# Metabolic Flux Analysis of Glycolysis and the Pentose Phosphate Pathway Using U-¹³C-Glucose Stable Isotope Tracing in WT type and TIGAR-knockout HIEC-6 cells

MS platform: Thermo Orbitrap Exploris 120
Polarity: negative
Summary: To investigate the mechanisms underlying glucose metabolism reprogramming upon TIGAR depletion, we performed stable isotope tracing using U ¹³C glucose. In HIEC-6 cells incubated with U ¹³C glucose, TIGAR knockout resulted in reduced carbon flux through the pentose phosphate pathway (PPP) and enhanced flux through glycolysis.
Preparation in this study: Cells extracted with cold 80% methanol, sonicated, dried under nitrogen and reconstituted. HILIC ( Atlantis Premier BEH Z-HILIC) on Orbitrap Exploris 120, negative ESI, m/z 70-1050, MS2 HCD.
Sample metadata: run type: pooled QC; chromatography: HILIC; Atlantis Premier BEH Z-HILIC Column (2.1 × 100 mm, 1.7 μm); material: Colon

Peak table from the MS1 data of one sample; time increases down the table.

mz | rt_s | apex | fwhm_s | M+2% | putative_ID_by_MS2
656.5142 | 334 | 2.2e5 | 2 | - |
953.5770 | 334 | 1.7e5 | 2 | - |
606.0738 | 334 | 6.6e7 | 2 | 6 |
705.9987 | 334 | 1.9e6 | 2 | 13 |
798.0532 | 334 | 8.7e5 | 2 | 9 |
820.0350 | 334 | 5.5e5 | 3 | 9 |
563.0678 | 334 | 5.0e5 | 2 | 5 |
644.0291 | 334 | 4.9e5 | 3 | 36 |
634.0340 | 334 | 2.2e5 | 2 | - |
628.5559 | 334 | 2.2e5 | 2 | - |
558.0629 | 334 | 1.8e5 | 2 | - |
432.9844 | 339 | 4.4e5 | 1 | - |
589.7588 | 339 | 2.8e5 | 1 | - |
447.8174 | 340 | 7.2e5 | 8 | - |
446.8196 | 340 | 4.9e5 | 8 | - |
448.8150 | 340 | 1.8e5 | 8 | 15 |
436.8274 | 341 | 1.3e6 | 5 | 4 |
512.8223 | 341 | 8.8e5 | 6 | - |
488.8767 | 341 | 7.9e5 | 4 | - |
610.7991 | 341 | 2.6e5 | 6 | 8 |
556.7865 | 341 | 2.3e5 | 6 | - |
554.7790 | 341 | 2.0e5 | 5 | - |
521.9827 | 341 | 2.0e5 | 4 | - |
732.7220 | 341 | 2.0e5 | 4 | 12 |
804.7886 | 341 | 1.8e5 | 4 | - |
706.8120 | 341 | 1.7e5 | 5 | - |
414.8455 | 341 | 1.2e7 | 5 | 3 |
390.8999 | 341 | 1.2e6 | 5 | 3 |
586.8535 | 341 | 5.4e5 | 4 | - |
684.8301 | 341 | 3.6e5 | 3 | - |
398.8857 | 341 | 2.1e5 | 6 | - |
412.8822 | 341 | 2.1e5 | 7 | - |
634.7444 | 341 | 2.1e5 | 4 | 8 |
782.8067 | 341 | 2.0e5 | 3 | - |
585.0764 | 343 | 1.9e5 | 2 | - |
535.0367 | 344 | 7.3e5 | 2 | 6 | C14H21N2O16P2-
532.8415 | 345 | 2.8e5 | 9 | - |
630.8178 | 345 | 2.0e5 | 8 | - |
613.1395 | 345 | 1.8e6 | 3 | 6 |
434.8647 | 345 | 3.8e5 | 9 | - |
468.8016 | 345 | 2.8e5 | 9 | - |
566.7783 | 345 | 2.3e5 | 9 | - |
567.7769 | 346 | 2.6e5 | 6 | 7 |
469.7993 | 346 | 5.2e5 | 9 | - |
554.8229 | 347 | 2.0e5 | 7 | - |
589.7584 | 347 | 2.3e5 | 5 | - |
402.9944 | 347 | 3.7e6 | 2 | 3 | Uridine 5'-diphosphate, C9H14N2O12P2 [M-H]-
685.0055 | 347 | 1.9e6 | 2 | 6 |
817.9180 | 347 | 4.3e5 | 2 | 11 |
561.0163 | 347 | 4.2e5 | 2 | - |
706.9879 | 347 | 3.5e5 | 2 | - |
816.9201 | 347 | 2.8e5 | 2 | - |
804.9638 | 347 | 2.3e5 | 2 | - |
782.9822 | 347 | 2.1e5 | 2 | - |
839.8999 | 347 | 2.0e5 | 2 | - |
565.0470 | 348 | 4.5e7 | 2 | 5 | C15H23N2O17P2-
563.0317 | 348 | 2.3e6 | 2 | - |
587.0290 | 348 | 8.2e5 | 2 | 6 |
664.9725 | 348 | 5.1e5 | 2 | 10 |
535.0361 | 348 | 2.0e5 | 2 | - | C14H21N2O16P2-
545.9809 | 348 | 1.9e5 | 5 | - |
426.0217 | 349 | 2.1e6 | 4 | 2 |
497.1016 | 350 | 1.7e5 | 3 | - |
445.0530 | 352 | 9.4e5 | 3 | 3 |
467.0911 | 353 | 4.3e5 | 3 | 8 |
440.1326 | 359 | 3.7e5 | 3 | 3 |
536.0690 | 363 | 5.3e5 | 2 | 4 |
513.0965 | 368 | 1.2e6 | 3 | 9 |
611.0637 | 368 | 3.4e5 | 3 | 13 |
588.0750 | 370 | 6.8e5 | 3 | 5 |
485.1985 | 375 | 3.9e5 | 9 | - |
682.8643 | 375 | 4.3e5 | 9 | - |
583.8892 | 375 | 3.6e5 | 8 | - |
659.8840 | 375 | 2.5e5 | 7 | - |
562.9055 | 376 | 6.7e6 | 6 | 6 |
584.8874 | 376 | 8.4e5 | 8 | 6 |
660.8820 | 376 | 5.7e5 | 7 | 8 |
562.4067 | 376 | 4.3e5 | 4 | - |
563.4053 | 376 | 3.3e5 | 4 | - |
565.8999 | 376 | 2.7e5 | 4 | 21 |
556.4246 | 376 | 2.7e5 | 5 | - |
647.9207 | 376 | 2.3e5 | 6 | - |
505.9878 | 376 | 2.7e7 | 4 | 3 |
561.9075 | 376 | 3.6e6 | 5 | - |
587.9782 | 376 | 2.9e6 | 4 | 17 |
426.0216 | 376 | 1.7e6 | 4 | 2 |
527.9686 | 376 | 1.2e6 | 5 | - |
482.9392 | 376 | 7.8e5 | 5 | 5 |
392.9028 | 376 | 6.3e5 | 4 | 13 |
481.9414 | 376 | 5.3e5 | 5 | - |
545.4329 | 376 | 5.1e5 | 4 | - |
516.9724 | 376 | 4.0e5 | 4 | - |
798.9291 | 376 | 3.8e5 | 3 | - |
809.9202 | 376 | 3.7e5 | 3 | - |
1034.9554 | 376 | 3.7e5 | 4 | 20 |
528.9568 | 376 | 2.8e5 | 4 | - |
427.8510 | 376 | 2.8e5 | 5 | - |
544.9344 | 376 | 2.7e5 | 4 | - |
621.9287 | 376 | 2.7e5 | 6 | 50 |
565.9525 | 376 | 2.6e5 | 2 | - |
